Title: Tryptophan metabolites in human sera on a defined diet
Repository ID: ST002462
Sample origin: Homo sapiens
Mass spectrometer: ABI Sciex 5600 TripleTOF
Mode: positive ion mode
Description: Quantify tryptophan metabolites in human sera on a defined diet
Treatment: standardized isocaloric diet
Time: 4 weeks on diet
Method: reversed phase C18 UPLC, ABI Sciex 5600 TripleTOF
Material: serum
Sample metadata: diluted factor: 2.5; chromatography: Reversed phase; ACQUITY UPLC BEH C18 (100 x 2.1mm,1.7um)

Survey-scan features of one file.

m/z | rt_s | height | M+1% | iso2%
371.361 | 283 | 1.6e2 | - | -
465.502 | 283 | 1.6e2 | - | -
170.112 | 283 | 1.5e2 | - | -
172.994 | 283 | 1.3e2 | - | -
221.179 | 283 | 1.3e2 | - | -
131.131 | 283 | 1.2e2 | - | -
262.886 | 283 | 1.2e2 | - | -
169.116 | 283 | 1.1e2 | - | -
200.096 | 283 | 1.0e2 | - | -
155.085 | 283 | 9.6e1 | - | -
100.940 | 283 | 9.5e1 | - | -
303.919 | 283 | 9.3e1 | - | -
148.949 | 283 | 8.8e1 | - | -
143.048 | 283 | 8.0e1 | - | -
185.002 | 283 | 7.4e1 | - | -
181.141 | 283 | 7.3e1 | - | -
114.066 | 283 | 7.2e1 | - | -
121.112 | 283 | 6.6e1 | - | -
143.949 | 283 | 5.4e1 | - | -
258.130 | 285 | 5.8e2 | - | -
126.976 | 285 | 3.2e2 | - | -
234.008 | 285 | 1.8e2 | - | -
199.116 | 285 | 1.8e2 | - | -
383.340 | 285 | 1.2e2 | - | -
384.347 | 285 | 9.8e1 | - | -
282.311 | 285 | 8.2e1 | - | -
268.136 | 285 | 7.5e1 | - | -
253.207 | 285 | 7.3e1 | - | -
141.105 | 288 | 5.9e2 | - | -
212.114 | 288 | 2.7e2 | - | -
135.092 | 288 | 1.3e2 | - | -
87.951 | 288 | 7.4e1 | - | -
182.981 | 288 | 6.7e1 | - | -
245.163 | 290 | 7.2e2 | - | -
107.058 | 290 | 6.7e1 | - | -
141.998 | 290 | 4.3e1 | - | -
171.117 | 292 | 3.1e2 | - | -
130.062 | 295 | 6.6e2 | - | -
68.998 | 295 | 4.4e1 | - | -
144.079 | 297 | 1.6e2 | - | -
209.101 | 299 | 6.3e2 | - | -
169.103 | 299 | 4.4e2 | - | -
123.091 | 299 | 2.8e2 | - | -
151.089 | 299 | 2.7e2 | - | -
137.075 | 299 | 1.5e2 | - | -
95.056 | 299 | 6.0e1 | - | -
177.073 | 299 | 5.5e1 | - | -
172.010 | 299 | 5.4e1 | - | -
72.085 | 299 | 5.2e1 | - | -
163.956 | 299 | 5.0e1 | - | -
115.974 | 301 | 4.6e2 | - | -
219.198 | 301 | 2.8e2 | - | -
157.980 | 301 | 2.5e2 | - | -
84.051 | 301 | 2.5e2 | - | -
56.053 | 301 | 1.2e2 | - | -
154.100 | 301 | 1.1e2 | - | -
103.964 | 301 | 1.1e2 | - | -
127.087 | 301 | 1.1e2 | - | -
115.950 | 301 | 1.0e2 | - | -
135.129 | 301 | 5.6e1 | - | -
129.065 | 304 | 3.3e2 | - | -
111.053 | 304 | 3.2e2 | - | -
142.099 | 306 | 3.9e2 | - | -
335.164 | 306 | 3.3e2 | 34 | -
249.214 | 306 | 2.2e2 | - | -
371.144 | 306 | 2.0e2 | - | -
175.135 | 306 | 1.6e2 | - | -
191.125 | 306 | 1.6e2 | - | -
229.172 | 306 | 1.1e2 | - | -
171.167 | 306 | 1.0e2 | - | -
202.131 | 306 | 9.8e1 | - | -
150.142 | 306 | 9.2e1 | - | -
123.054 | 306 | 8.6e1 | - | -
55.008 | 306 | 6.8e1 | - | -
75.950 | 306 | 5.8e1 | - | -
166.102 | 308 | 5.0e2 | - | -
86.103 | 308 | 2.9e2 | - | -
132.114 | 308 | 2.2e2 | - | -
372.144 | 308 | 2.1e2 | - | -
358.245 | 308 | 7.6e1 | - | -
215.148 | 311 | 6.2e2 | - | -
182.101 | 311 | 1.5e2 | - | -
258.915 | 311 | 1.2e2 | - | -
155.016 | 311 | 8.6e1 | - | -
275.919 | 311 | 7.9e1 | - | -
87.950 | 311 | 5.7e1 | - | -
190.069 | 313 | 4.8e2 | - | -
198.132 | 313 | 7.7e1 | - | -
191.956 | 313 | 6.5e1 | - | -
183.120 | 315 | 7.1e2 | - | -
421.208 | 315 | 6.1e2 | - | -
176.146 | 315 | 4.8e2 | - | -
225.137 | 315 | 3.4e2 | - | -
165.108 | 315 | 3.0e2 | - | -
212.150 | 315 | 2.2e2 | - | -
220.203 | 315 | 2.2e2 | - | -
265.136 | 315 | 2.0e2 | - | -
119.095 | 315 | 1.8e2 | - | -
261.157 | 315 | 1.6e2 | - | -
201.134 | 315 | 1.6e2 | - | -
158.096 | 315 | 1.5e2 | - | -
351.347 | 315 | 1.3e2 | - | -
197.931 | 315 | 1.3e2 | - | -
413.314 | 315 | 1.2e2 | - | -
188.089 | 315 | 1.1e2 | - | -
163.091 | 315 | 9.9e1 | - | -
159.128 | 315 | 7.3e1 | - | -
181.950 | 315 | 6.6e1 | - | -
128.962 | 318 | 6.4e2 | - | -
122.107 | 318 | 2.4e2 | - | -
288.178 | 318 | 1.8e2 | - | -
69.999 | 318 | 1.6e2 | - | -
137.999 | 318 | 1.3e2 | - | -
217.128 | 320 | 3.3e2 | - | -
131.979 | 320 | 2.8e2 | - | -
91.061 | 320 | 2.5e2 | - | -
313.184 | 320 | 2.5e2 | - | -
369.397 | 320 | 2.4e2 | - | -
179.124 | 320 | 2.3e2 | - | -
465.502 | 320 | 2.0e2 | - | -
184.120 | 320 | 1.8e2 | - | -
56.968 | 320 | 1.7e2 | - | -
84.003 | 320 | 1.6e2 | - | -
181.103 | 320 | 1.5e2 | - | -
185.136 | 320 | 1.1e2 | - | -
82.020 | 320 | 8.7e1 | - | -
97.074 | 320 | 7.1e1 | - | -
85.001 | 320 | 6.6e1 | - | -
258.047 | 322 | 8.1e2 | - | -
141.105 | 322 | 7.0e2 | - | -
95.093 | 322 | 6.6e2 | - | -
151.090 | 322 | 6.0e2 | - | -
81.075 | 322 | 2.7e2 | - | -
124.096 | 322 | 2.6e2 | - | -
105.078 | 322 | 2.6e2 | - | -
167.091 | 322 | 1.3e2 | - | -
107.057 | 322 | 7.5e1 | - | -
131.942 | 322 | 6.2e1 | - | -
289.196 | 324 | 8.3e2 | - | -
132.114 | 324 | 7.8e2 | 16 | -
142.100 | 324 | 7.1e2 | - | -
86.103 | 324 | 5.4e2 | - | -
145.063 | 324 | 4.5e2 | - | -
179.089 | 324 | 3.7e2 | - | -
283.147 | 324 | 2.7e2 | - | -
371.149 | 324 | 1.5e2 | - | -
267.152 | 324 | 1.3e2 | - | -
111.127 | 324 | 9.6e1 | - | -
249.216 | 324 | 8.4e1 | - | -
125.997 | 324 | 7.2e1 | - | -
274.127 | 324 | 7.1e1 | - | -
158.169 | 324 | 6.7e1 | - | -
123.127 | 324 | 6.0e1 | - | -
99.957 | 324 | 5.9e1 | - | -
108.970 | 324 | 5.3e1 | - | -
80.055 | 327 | 3.2e2 | - | -
355.147 | 327 | 1.0e2 | - | -
99.089 | 327 | 5.7e1 | - | -
139.124 | 329 | 2.8e2 | - | -
234.009 | 329 | 2.7e2 | - | -
138.069 | 329 | 1.8e2 | - | -
128.082 | 329 | 1.7e2 | - | -
124.051 | 329 | 1.6e2 | - | -
125.975 | 329 | 1.4e2 | - | -
109.074 | 329 | 1.4e2 | - | -
121.075 | 329 | 1.3e2 | - | -
118.949 | 329 | 1.3e2 | - | -
282.310 | 329 | 1.1e2 | - | -
103.964 | 329 | 1.1e2 | - | -
102.963 | 329 | 1.1e2 | - | -
167.124 | 329 | 9.6e1 | - | -
290.895 | 329 | 9.1e1 | - | -
174.001 | 329 | 8.8e1 | - | -
225.982 | 329 | 8.1e1 | - | -
209.141 | 331 | 1.0e2 | - | -
83.055 | 331 | 4.8e1 | - | -
218.948 | 331 | 4.3e1 | - | -
79.059 | 334 | 3.5e2 | - | -
317.101 | 334 | 1.8e2 | - | -
100.120 | 334 | 1.5e2 | - | -
134.083 | 336 | 3.7e1 | - | -
149.074 | 338 | 1.7e2 | - | -
305.192 | 338 | 6.9e1 | - | -
153.069 | 338 | 6.8e1 | - | -
211.167 | 341 | 3.1e2 | - | -
181.106 | 341 | 2.9e2 | - | -
186.132 | 341 | 2.0e2 | - | -
225.282 | 341 | 1.5e2 | - | -
186.005 | 341 | 1.4e2 | - | -
279.190 | 341 | 1.1e2 | - | -
116.981 | 341 | 8.7e1 | - | -
133.041 | 341 | 8.2e1 | - | -
122.072 | 341 | 4.1e1 | - | -
228.154 | 343 | 2.7e2 | - | -
73.950 | 343 | 1.3e2 | - | -
249.213 | 343 | 7.6e1 | - | -
129.982 | 343 | 7.4e1 | - | -
102.021 | 343 | 7.4e1 | - | -
72.086 | 343 | 7.1e1 | - | -
83.946 | 343 | 5.3e1 | - | -
56.015 | 343 | 4.3e1 | - | -
70.070 | 343 | 4.2e1 | - | -
271.147 | 345 | 2.9e2 | - | -
90.954 | 345 | 1.5e2 | - | -
221.140 | 345 | 1.3e2 | - | -
280.127 | 345 | 6.0e1 | - | -
139.124 | 347 | 4.4e2 | - | -
72.942 | 347 | 2.2e2 | - | -
128.118 | 347 | 2.0e2 | - | -
101.069 | 347 | 5.3e1 | - | -
217.128 | 350 | 4.2e2 | - | -
341.136 | 350 | 3.4e2 | - | -
99.977 | 350 | 2.7e2 | - | -
127.051 | 350 | 2.3e2 | - | -
258.128 | 350 | 2.1e2 | - | -
157.979 | 350 | 2.0e2 | - | -
191.953 | 350 | 1.9e2 | - | -
372.146 | 350 | 1.8e2 | - | -
258.915 | 350 | 1.8e2 | - | -
126.067 | 350 | 1.7e2 | - | -
351.345 | 350 | 1.4e2 | - | -
147.127 | 350 | 1.3e2 | - | -
93.077 | 350 | 1.2e2 | - | -
193.105 | 350 | 1.2e2 | - | -
107.959 | 350 | 1.1e2 | - | -
128.081 | 350 | 1.1e2 | - | -
243.909 | 350 | 9.6e1 | - | -
384.347 | 350 | 9.4e1 | - | -
137.072 | 350 | 9.1e1 | - | -
169.138 | 350 | 9.1e1 | - | -
112.085 | 350 | 8.3e1 | - | -
140.001 | 350 | 7.2e1 | - | -
115.097 | 350 | 6.5e1 | - | -
91.512 | 350 | 5.9e1 | - | -
151.090 | 352 | 5.5e2 | - | -
333.227 | 352 | 5.1e2 | - | -
95.093 | 352 | 3.1e2 | - | -
181.103 | 352 | 3.0e2 | - | -
61.043 | 352 | 3.0e2 | - | -
323.161 | 352 | 2.7e2 | - | -
121.038 | 352 | 1.6e2 | - | -
90.514 | 352 | 1.4e2 | - | -
371.146 | 352 | 1.0e2 | - | -
64.002 | 352 | 7.5e1 | - | -
182.980 | 352 | 5.5e1 | - | -
113.117 | 352 | 5.4e1 | - | -
149.038 | 354 | 6.6e2 | - | -
199.121 | 354 | 5.8e2 | - | -
239.115 | 354 | 5.7e2 | - | -
115.974 | 354 | 4.3e2 | - | -
97.974 | 354 | 3.6e2 | - | -
117.969 | 354 | 3.4e2 | - | -
223.089 | 354 | 2.1e2 | - | -
155.096 | 354 | 1.9e2 | - | -
100.940 | 354 | 1.8e2 | - | -
145.968 | 354 | 1.7e2 | - | -
392.334 | 354 | 1.6e2 | - | -
110.018 | 354 | 1.5e2 | - | -
144.116 | 354 | 1.4e2 | - | -
200.093 | 354 | 1.4e2 | - | -
191.124 | 354 | 1.4e2 | - | -
135.056 | 354 | 1.3e2 | - | -
105.079 | 357 | 1.7e2 | - | -
56.052 | 357 | 1.4e2 | - | -
149.075 | 357 | 1.1e2 | - | -
157.102 | 359 | 7.6e2 | - | -
352.353 | 359 | 6.7e2 | - | -
136.074 | 359 | 5.0e2 | - | -
313.181 | 359 | 5.0e2 | - | -
231.202 | 359 | 4.7e2 | - | -
283.146 | 359 | 4.3e2 | - | -
139.089 | 359 | 4.2e2 | - | -
129.081 | 359 | 4.2e2 | - | -
211.166 | 359 | 4.1e2 | - | -
114.101 | 359 | 4.0e2 | - | -
111.090 | 359 | 3.9e2 | - | -
190.953 | 359 | 3.8e2 | - | -
391.332 | 359 | 3.4e2 | - | -
279.124 | 359 | 3.3e2 | - | -
123.066 | 359 | 3.0e2 | - | -
94.974 | 359 | 2.7e2 | - | -
124.097 | 359 | 2.6e2 | - | -
259.180 | 359 | 2.4e2 | - | -
132.077 | 359 | 2.3e2 | - | -
98.993 | 359 | 2.2e2 | - | -
83.092 | 359 | 2.0e2 | - | -
97.109 | 359 | 1.9e2 | - | -
193.141 | 359 | 1.8e2 | - | -
146.946 | 359 | 1.6e2 | - | -
87.951 | 359 | 1.2e2 | - | -
167.088 | 359 | 1.2e2 | - | -
133.942 | 359 | 1.1e2 | - | -
171.096 | 359 | 9.8e1 | - | -
170.096 | 359 | 9.8e1 | - | -
70.996 | 359 | 8.5e1 | - | -
154.981 | 359 | 7.0e1 | - | -
141.082 | 359 | 6.7e1 | - | -
79.004 | 359 | 6.7e1 | - | -
137.109 | 361 | 4.2e2 | - | -
119.096 | 361 | 3.7e2 | - | -
205.107 | 361 | 2.0e2 | - | -
217.214 | 361 | 1.8e2 | - | -
282.310 | 361 | 1.3e2 | - | -
163.126 | 361 | 7.2e1 | - | -
197.138 | 364 | 3.7e2 | - | -
81.076 | 364 | 1.3e2 | - | -
347.209 | 364 | 1.2e2 | - | -
174.130 | 364 | 1.2e2 | - | -
133.112 | 364 | 6.8e1 | - | -
79.060 | 364 | 6.6e1 | - | -
135.093 | 364 | 6.1e1 | - | -
152.084 | 364 | 5.0e1 | - | -
67.058 | 366 | 3.1e2 | - | -
127.123 | 366 | 3.0e2 | - | -
154.138 | 366 | 1.7e2 | - | -
225.984 | 366 | 8.3e1 | - | -
271.081 | 368 | 7.9e2 | - | -
184.151 | 368 | 4.5e2 | - | -
278.252 | 368 | 6.6e1 | - | -
186.241 | 370 | 8.0e2 | - | -
132.093 | 370 | 4.6e2 | - | -
125.071 | 370 | 4.3e2 | - | -
159.107 | 370 | 4.0e2 | - | -
158.134 | 370 | 2.4e2 | - | -
143.084 | 370 | 2.1e2 | - | -
186.168 | 370 | 1.0e2 | - | -
257.208 | 370 | 6.5e1 | - | -
125.108 | 373 | 3.8e2 | - | -
69.998 | 373 | 2.3e2 | - | -
281.228 | 373 | 1.9e2 | - | -
377.222 | 373 | 1.1e2 | - | -
155.017 | 373 | 7.4e1 | - | -
207.157 | 373 | 4.7e1 | - | -
117.945 | 375 | 7.7e2 | - | -
139.089 | 375 | 6.0e2 | - | -
98.969 | 375 | 5.1e2 | - | -
113.973 | 375 | 5.0e2 | - | -
126.976 | 375 | 4.7e2 | - | -
186.975 | 375 | 4.4e2 | - | -
141.972 | 375 | 4.4e2 | - | -
171.118 | 375 | 4.0e2 | - | -
143.972 | 375 | 4.0e2 | - | -
122.107 | 375 | 3.9e2 | - | -
335.162 | 375 | 3.4e2 | - | -
128.963 | 375 | 3.3e2 | - | -
218.047 | 375 | 2.7e2 | - | -
155.097 | 375 | 2.6e2 | - | -
211.119 | 375 | 2.3e2 | - | -
116.984 | 375 | 2.1e2 | - | -
149.107 | 375 | 2.1e2 | - | -
121.075 | 375 | 1.8e2 | - | -
193.142 | 375 | 1.7e2 | - | -
138.068 | 375 | 1.7e2 | - | -
126.067 | 375 | 1.7e2 | - | -
151.090 | 375 | 1.6e2 | - | -
175.994 | 375 | 1.5e2 | - | -
99.956 | 375 | 1.3e2 | - | -
101.949 | 375 | 1.2e2 | - | -
297.162 | 375 | 1.2e2 | - | -
384.348 | 375 | 1.1e2 | - | -
371.359 | 375 | 9.6e1 | - | -
132.114 | 375 | 9.6e1 | - | -
85.948 | 375 | 9.3e1 | - | -
255.261 | 375 | 8.9e1 | - | -
99.052 | 375 | 8.9e1 | - | -
150.041 | 375 | 5.5e1 | - | -
215.045 | 377 | 3.8e2 | - | -
120.091 | 377 | 3.7e2 | - | -
102.100 | 377 | 8.5e1 | - | -
267.152 | 377 | 6.7e1 | - | -
172.009 | 377 | 6.0e1 | - | -
79.006 | 377 | 4.6e1 | - | -
131.963 | 377 | 4.1e1 | - | -
234.120 | 380 | 4.9e2 | - | -
158.018 | 380 | 2.1e2 | - | -
221.177 | 380 | 1.6e2 | - | -
134.083 | 380 | 1.2e2 | - | -
153.142 | 380 | 1.1e2 | - | -
109.074 | 380 | 9.3e1 | - | -
97.073 | 380 | 8.2e1 | - | -
84.087 | 380 | 4.3e1 | - | -
153.038 | 382 | 7.6e2 | - | -
239.115 | 382 | 4.5e2 | - | -
175.052 | 382 | 4.1e2 | - | -
252.185 | 382 | 3.5e2 | - | -
56.968 | 382 | 2.1e2 | - | -
212.186 | 382 | 1.7e2 | - | -
141.002 | 382 | 1.2e2 | - | -
113.069 | 382 | 1.1e2 | - | -
128.082 | 382 | 7.2e1 | - | -
181.140 | 382 | 5.3e1 | - | -
160.978 | 382 | 5.2e1 | - | -
385.196 | 384 | 7.9e2 | - | -
285.162 | 384 | 7.6e2 | - | -
160.091 | 384 | 4.9e2 | - | -
146.074 | 384 | 2.1e2 | - | -
235.195 | 384 | 1.7e2 | - | -
237.198 | 384 | 1.7e2 | - | -
193.102 | 384 | 1.6e2 | - | -
249.214 | 384 | 1.4e2 | - | -
